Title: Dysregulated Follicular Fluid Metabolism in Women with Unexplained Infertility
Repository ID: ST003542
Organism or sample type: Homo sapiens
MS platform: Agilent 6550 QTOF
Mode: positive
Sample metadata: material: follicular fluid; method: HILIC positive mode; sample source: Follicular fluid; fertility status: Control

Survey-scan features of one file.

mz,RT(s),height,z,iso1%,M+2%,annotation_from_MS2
839.690,251,1.7e4,1,48,-,
825.672,251,1.3e4,1,53,-,
785.649,255,8.1e5,1,51,-,SM 40:2;O2; C45H89N2O6P [M+H]+
787.664,255,7.7e5,1,47,11,
801.678,255,2.4e5,1,41,10,
783.631,255,1.1e5,1,47,-,
288.215,255,9.4e4,1,17,-,C15H30NO4+
851.633,255,7.5e4,1,45,-,
849.618,255,4.6e4,1,47,-,
781.614,255,2.9e4,-,-,-,
797.644,255,2.5e4,1,50,-,
755.598,255,1.9e4,1,45,-,
829.704,255,1.7e4,1,41,-,
771.628,255,1.5e4,-,-,-,
837.616,255,9.8e3,-,-,-,
759.632,257,3.6e5,1,44,10,SM 38:1;O2; C43H87N2O6P [M+H]+
729.586,257,3.2e5,1,41,-,SM 36:2;O2; C41H81N2O6P [M+H]+
757.616,257,1.9e5,1,54,-,SM 38:2;O2; C43H85N2O6P [M+H]+
773.647,257,6.8e4,1,43,11,
825.617,257,3.3e4,1,43,-,
727.566,257,3.0e4,1,44,-,
823.603,257,2.7e4,1,47,-,
745.613,257,1.9e4,1,46,-,
839.631,257,9.7e3,1,49,-,
731.601,261,5.0e5,1,44,-,SM 36:1;O2; C41H83N2O6P [M+H]+
717.584,261,3.6e4,1,44,10,
767.542,261,1.6e4,-,-,-,
797.587,261,1.5e4,1,49,-,
286.199,261,1.0e4,-,-,-,
776.552,261,1.0e4,-,-,-,
703.570,264,3.6e6,1,40,10,
701.555,264,5.4e5,1,43,-,SM 34:2;O2; C39H77N2O6P [M+H]+
184.072,264,4.5e5,1,5,1,C5H15NO4P+
741.526,264,2.7e5,1,39,13,
689.554,264,8.5e4,1,36,8,
725.550,264,6.7e4,1,40,-,
739.509,264,3.5e4,1,54,-,C39H77KN2O6P+
769.556,264,3.4e4,1,37,15,
752.553,264,2.9e4,-,-,-,
750.536,264,2.0e4,-,-,-,
